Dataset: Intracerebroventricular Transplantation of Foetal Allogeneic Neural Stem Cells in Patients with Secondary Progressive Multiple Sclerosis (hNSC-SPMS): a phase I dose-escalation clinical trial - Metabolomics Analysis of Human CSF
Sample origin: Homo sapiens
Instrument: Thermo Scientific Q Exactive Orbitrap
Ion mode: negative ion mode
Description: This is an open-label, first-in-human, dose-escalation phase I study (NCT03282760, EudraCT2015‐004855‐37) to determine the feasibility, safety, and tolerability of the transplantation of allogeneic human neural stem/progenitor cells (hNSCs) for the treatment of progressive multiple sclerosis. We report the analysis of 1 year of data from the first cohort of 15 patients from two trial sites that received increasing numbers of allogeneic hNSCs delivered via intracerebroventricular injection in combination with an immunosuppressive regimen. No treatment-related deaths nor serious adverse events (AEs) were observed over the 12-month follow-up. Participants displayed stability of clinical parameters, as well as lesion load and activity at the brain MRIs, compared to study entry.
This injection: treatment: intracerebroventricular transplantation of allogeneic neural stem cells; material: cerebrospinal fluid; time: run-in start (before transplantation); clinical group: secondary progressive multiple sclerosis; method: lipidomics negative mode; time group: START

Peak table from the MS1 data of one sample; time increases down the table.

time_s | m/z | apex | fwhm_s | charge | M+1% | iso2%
286 | 139.0502 | 7.1e3 | 4 | - | - | -
286 | 222.1135 | 5.9e3 | 3 | - | - | -
286 | 272.1508 | 1.1e4 | 8 | - | - | -
286 | 543.1199 | 1.1e4 | 6 | - | - | -
286 | 235.1089 | 1.0e4 | 8 | - | - | -
286 | 286.2029 | 7.9e3 | 4 | - | - | -
286 | 238.1448 | 7.7e3 | 6 | - | - | -
286 | 281.1873 | 7.7e3 | 7 | - | - | -
286 | 236.1042 | 7.3e3 | 5 | - | - | -
286 | 253.1197 | 7.1e3 | 4 | - | - | -
287 | 433.1209 | 1.1e4 | 9 | - | - | -
287 | 431.0329 | 1.0e4 | 9 | - | - | -
287 | 263.1404 | 7.2e3 | 5 | - | - | -
287 | 595.1007 | 2.7e4 | 10 | - | - | -
287 | 505.0515 | 1.2e4 | 8 | - | - | -
287 | 201.1128 | 8.0e3 | 11 | - | - | -
287 | 184.1336 | 7.3e3 | 4 | - | - | -
287 | 300.1821 | 6.1e3 | 3 | - | - | -
287 | 134.0600 | 6.1e3 | 5 | - | - | -
288 | 596.1227 | 1.3e4 | 10 | - | - | -
288 | 411.0241 | 1.3e4 | 10 | - | - | -
288 | 243.0534 | 1.1e4 | 11 | - | - | -
288 | 299.0509 | 9.7e3 | 7 | - | - | -
288 | 491.0905 | 9.4e3 | 4 | - | - | -
288 | 520.1038 | 8.6e3 | 4 | - | - | -
288 | 179.1183 | 8.4e3 | 3 | - | - | -
288 | 492.9912 | 8.1e3 | 10 | - | - | -
288 | 282.9953 | 6.8e3 | 5 | - | - | -
288 | 256.8659 | 6.0e3 | 6 | - | - | -
288 | 410.9874 | 1.8e4 | 10 | - | - | -
288 | 345.0158 | 1.6e4 | 9 | - | - | -
288 | 438.8224 | 8.8e3 | 12 | - | - | -
288 | 225.1495 | 6.7e3 | 8 | - | - | -
288 | 745.1396 | 6.5e4 | 9 | 1 | 40 | -
288 | 179.0559 | 1.1e4 | 8 | - | - | -
288 | 434.9486 | 9.6e3 | 12 | - | - | -
288 | 242.0609 | 9.1e3 | 7 | - | - | -
288 | 283.2282 | 8.5e3 | 13 | - | - | -
288 | 803.1602 | 8.5e3 | 3 | - | - | -
288 | 427.0187 | 7.1e3 | 4 | - | - | -
288 | 314.9689 | 7.0e3 | 6 | - | - | -
288 | 229.1637 | 5.7e3 | 4 | - | - | -
289 | 328.9847 | 2.7e4 | 11 | - | - | -
289 | 581.1043 | 2.7e4 | 8 | 1 | 52 | -
289 | 247.0178 | 1.9e4 | 11 | - | - | -
289 | 596.1008 | 1.4e4 | 12 | - | - | -
289 | 597.1003 | 1.2e4 | 7 | - | - | -
289 | 196.9014 | 9.7e3 | 13 | - | - | -
289 | 525.1330 | 9.4e3 | 4 | - | - | -
289 | 612.1340 | 9.1e3 | 3 | - | - | -
289 | 310.1776 | 7.5e3 | 5 | - | - | -
289 | 322.1776 | 7.4e3 | 5 | - | - | -
289 | 317.0725 | 7.0e3 | 3 | - | - | -
289 | 574.9935 | 6.7e3 | 6 | - | - | -
289 | 196.1338 | 6.3e3 | 4 | - | - | -
289 | 143.0815 | 5.8e3 | 5 | - | - | -
289 | 281.1069 | 5.5e3 | 3 | - | - | -
289 | 671.0999 | 5.4e4 | 7 | 1 | 64 | 47
289 | 352.9822 | 1.1e4 | 11 | - | - | -
289 | 377.0039 | 1.0e4 | 6 | - | - | -
289 | 254.2207 | 1.0e4 | 10 | - | - | -
289 | 655.1591 | 9.5e3 | 10 | - | - | -
289 | 285.2711 | 7.6e3 | 12 | - | - | -
289 | 270.1817 | 6.1e3 | 6 | - | - | -
290 | 449.0437 | 2.7e4 | 6 | 1 | 40 | -
290 | 361.2600 | 1.3e4 | 10 | - | - | -
290 | 611.1333 | 1.3e4 | 7 | - | - | -
290 | 433.3173 | 9.4e3 | 7 | - | - | -
290 | 729.1783 | 9.3e3 | 4 | - | - | -
290 | 167.0442 | 7.8e3 | 4 | - | - | -
290 | 172.1416 | 7.2e3 | 6 | - | - | -
290 | 223.3758 | 2.0e4 | 8 | - | - | -
290 | 432.1239 | 1.9e4 | 16 | - | - | -
290 | 747.1381 | 1.3e4 | 7 | - | - | -
290 | 222.6831 | 1.0e4 | 10 | - | - | -
290 | 375.2755 | 8.3e3 | 2 | - | - | -
290 | 270.9790 | 7.9e3 | 3 | - | - | -
290 | 449.0619 | 7.7e3 | 6 | - | - | -
290 | 214.1083 | 7.6e3 | 4 | - | - | -
290 | 130.0861 | 7.0e3 | 4 | - | - | -
290 | 200.0823 | 5.3e3 | 4 | - | - | -
291 | 222.6786 | 1.5e4 | 5 | - | - | -
291 | 669.1207 | 1.1e4 | 8 | - | - | -
291 | 186.1574 | 9.1e3 | 8 | - | - | -
291 | 211.1701 | 9.1e3 | 11 | - | - | -
291 | 683.1728 | 8.7e3 | 6 | - | - | -
291 | 406.2894 | 7.1e3 | 3 | - | - | -
291 | 403.2706 | 2.0e4 | 10 | - | - | -
291 | 655.1233 | 7.3e3 | 8 | - | - | -
291 | 282.2521 | 6.7e3 | 4 | - | - | -
291 | 581.1410 | 6.6e3 | 2 | - | - | -
291 | 231.1246 | 5.7e3 | 4 | - | - | -
292 | 473.2185 | 8.8e3 | 14 | - | - | -
292 | 240.1606 | 8.4e3 | 6 | - | - | -
292 | 256.1556 | 6.1e3 | 5 | - | - | -
292 | 431.3016 | 9.7e3 | 8 | - | - | -
292 | 301.0061 | 7.5e3 | 7 | - | - | -
292 | 201.0614 | 7.2e3 | 9 | - | - | -
292 | 165.0185 | 6.2e3 | 4 | - | - | -
292 | 161.9127 | 6.1e3 | 4 | - | - | -
293 | 341.2085 | 8.2e3 | 3 | - | - | -
293 | 232.1553 | 7.0e3 | 9 | - | - | -
293 | 158.1258 | 6.6e3 | 7 | - | - | -
293 | 182.8609 | 6.5e3 | 5 | - | - | -
293 | 405.2860 | 2.6e4 | 9 | - | - | -
293 | 266.8623 | 8.6e3 | 8 | - | - | -
293 | 207.0875 | 5.8e3 | 3 | - | - | -
294 | 264.1819 | 6.4e3 | 9 | - | - | -
294 | 199.0972 | 6.5e3 | 9 | - | - | -
294 | 334.8966 | 6.7e3 | 3 | - | - | -
294 | 131.0702 | 6.6e3 | 5 | - | - | -
295 | 204.1237 | 7.8e3 | 2 | - | - | -
295 | 376.9068 | 6.9e3 | 10 | - | - | -
295 | 141.0910 | 6.6e3 | 7 | - | - | -
295 | 364.9610 | 5.2e3 | 3 | - | - | -
296 | 175.1332 | 6.4e3 | 5 | - | - | -
296 | 597.1003 | 6.0e3 | 4 | - | - | -
296 | 166.0500 | 5.1e3 | 4 | - | - | -
297 | 196.1338 | 5.5e3 | 3 | - | - | -
298 | 170.0927 | 5.0e3 | 2 | - | - | -
